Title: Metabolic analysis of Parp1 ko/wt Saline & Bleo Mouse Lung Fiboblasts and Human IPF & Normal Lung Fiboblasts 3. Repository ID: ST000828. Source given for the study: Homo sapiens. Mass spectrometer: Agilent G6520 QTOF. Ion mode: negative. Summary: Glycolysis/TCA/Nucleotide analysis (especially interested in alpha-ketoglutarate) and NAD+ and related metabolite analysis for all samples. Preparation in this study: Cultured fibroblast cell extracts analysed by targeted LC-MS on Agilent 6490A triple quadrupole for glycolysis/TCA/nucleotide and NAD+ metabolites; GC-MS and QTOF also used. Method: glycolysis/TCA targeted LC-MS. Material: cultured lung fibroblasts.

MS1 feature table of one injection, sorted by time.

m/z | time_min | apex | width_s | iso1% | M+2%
194.909 | 0.13 | 8.0e2 | 4 | - | -
274.053 | 0.17 | 6.9e2 | 11 | - | -
388.820 | 0.20 | 4.9e2 | 22 | - | -
286.102 | 0.21 | 5.0e2 | 8 | - | -
299.004 | 0.25 | 6.4e2 | 11 | - | -
325.015 | 0.25 | 4.5e2 | 6 | - | -
271.157 | 0.26 | 5.7e2 | 12 | - | -
199.170 | 0.28 | 6.6e2 | 25 | - | -
305.021 | 0.30 | 8.4e2 | 5 | - | -
969.002 | 0.30 | 7.1e2 | 18 | - | -
709.944 | 0.30 | 6.4e2 | 23 | - | -
593.969 | 0.30 | 4.6e2 | 7 | - | -
174.992 | 0.31 | 8.3e2 | 11 | - | -
340.988 | 0.31 | 5.4e2 | 11 | - | -
1006.972 | 0.31 | 5.2e2 | 15 | - | -
757.979 | 0.33 | 7.5e2 | 40 | - | -
262.065 | 0.33 | 7.0e2 | 11 | - | -
116.073 | 0.33 | 4.4e2 | 8 | - | -
303.235 | 0.35 | 6.1e2 | 7 | - | -
469.945 | 0.36 | 5.8e2 | 18 | - | -
257.238 | 0.36 | 5.6e2 | 19 | - | -
449.100 | 0.36 | 4.7e2 | 13 | - | -
151.049 | 0.40 | 5.6e2 | 10 | - | -
608.097 | 0.40 | 5.6e2 | 8 | - | -
756.980 | 0.40 | 5.2e2 | 5 | - | -
1006.984 | 0.40 | 4.8e2 | 24 | - | -
423.088 | 0.41 | 5.6e2 | 49 | - | -
313.079 | 0.43 | 5.9e2 | 7 | - | -
171.101 | 0.43 | 5.7e2 | 13 | - | -
194.905 | 0.45 | 9.5e2 | 20 | - | -
165.036 | 0.45 | 8.0e2 | 10 | - | -
250.038 | 0.46 | 5.8e2 | 9 | - | -
249.975 | 0.48 | 6.9e2 | 63 | - | -
1005.008 | 0.48 | 5.8e2 | 66 | - | -
1036.063 | 0.48 | 5.7e2 | 14 | - | -
365.024 | 0.48 | 4.8e2 | 13 | - | -
274.050 | 0.50 | 8.1e2 | 22 | - | -
312.907 | 0.50 | 7.1e2 | 40 | - | -
858.973 | 0.50 | 5.3e2 | 45 | - | -
259.920 | 0.50 | 5.1e2 | 8 | - | -
692.975 | 0.50 | 4.6e2 | 13 | - | -
866.998 | 0.51 | 5.0e2 | 26 | - | -
339.030 | 0.51 | 4.9e2 | 9 | - | -
303.231 | 0.53 | 6.0e2 | 11 | - | -
314.901 | 0.53 | 5.4e2 | 11 | - | -
209.065 | 0.55 | 5.9e2 | 17 | - | -
279.230 | 0.56 | 6.5e2 | 11 | - | -
269.241 | 0.58 | 6.0e2 | 12 | - | -
386.818 | 0.58 | 4.8e2 | 10 | - | -
199.167 | 0.60 | 5.3e2 | 7 | - | -
152.933 | 0.60 | 4.6e2 | 6 | - | -
181.000 | 0.60 | 4.5e2 | 7 | - | -
345.089 | 0.61 | 6.1e2 | 16 | - | -
209.071 | 0.61 | 4.5e2 | 16 | - | -
286.102 | 0.63 | 5.4e2 | 20 | - | -
288.907 | 0.63 | 5.2e2 | 13 | - | -
174.954 | 0.63 | 5.0e2 | 14 | - | -
388.814 | 0.63 | 4.8e2 | 7 | - | -
828.986 | 0.65 | 7.5e2 | 16 | - | -
293.178 | 0.66 | 6.6e2 | 44 | - | -
116.072 | 0.66 | 6.6e2 | 6 | - | -
332.917 | 0.66 | 4.6e2 | 7 | - | -
239.060 | 0.68 | 1.0e3 | 41 | - | -
195.033 | 0.68 | 5.6e2 | 22 | - | -
313.075 | 0.70 | 6.2e2 | 18 | - | -
250.035 | 0.71 | 6.6e2 | 10 | - | -
234.002 | 0.73 | 5.9e2 | 32 | - | -
174.990 | 0.75 | 6.7e2 | 20 | - | -
136.934 | 0.75 | 5.0e2 | 37 | - | -
152.930 | 0.76 | 4.8e2 | 7 | - | -
417.071 | 0.78 | 7.8e2 | 22 | - | -
303.230 | 0.78 | 5.6e2 | 11 | - | -
469.944 | 0.78 | 4.5e2 | 12 | - | -
352.856 | 0.78 | 4.5e2 | 12 | - | -
151.053 | 0.79 | 6.1e2 | 11 | - | -
225.079 | 0.79 | 5.8e2 | 30 | - | -
262.064 | 0.79 | 5.5e2 | 9 | - | -
305.022 | 0.83 | 6.9e2 | 10 | - | -
345.088 | 0.83 | 4.6e2 | 4 | - | -
274.050 | 0.84 | 8.9e2 | 37 | - | -
299.001 | 0.84 | 5.7e2 | 15 | - | -
199.169 | 0.84 | 5.5e2 | 24 | - | -
959.254 | 0.84 | 4.7e2 | 11 | - | -
171.101 | 0.86 | 7.1e2 | 14 | - | -
286.913 | 0.86 | 7.0e2 | 10 | - | -
279.231 | 0.89 | 4.9e2 | 11 | - | -
1046.014 | 0.91 | 6.8e2 | 7 | - | -
265.150 | 0.91 | 5.2e2 | 23 | - | -
177.039 | 0.93 | 7.7e2 | 70 | - | -
234.005 | 0.93 | 5.0e2 | 9 | - | -
257.924 | 0.93 | 5.0e2 | 24 | - | -
1010.017 | 0.93 | 4.9e2 | 11 | - | -
380.995 | 0.93 | 4.6e2 | 7 | - | -
968.989 | 0.94 | 6.6e2 | 8 | - | -
142.019 | 0.96 | 5.1e2 | 14 | - | -
181.003 | 0.96 | 5.0e2 | 12 | - | -
136.933 | 0.96 | 4.5e2 | 8 | - | -
299.002 | 0.98 | 7.0e2 | 5 | - | -
152.933 | 0.99 | 5.1e2 | 17 | - | -
136.891 | 1.01 | 7.1e2 | 47 | - | -
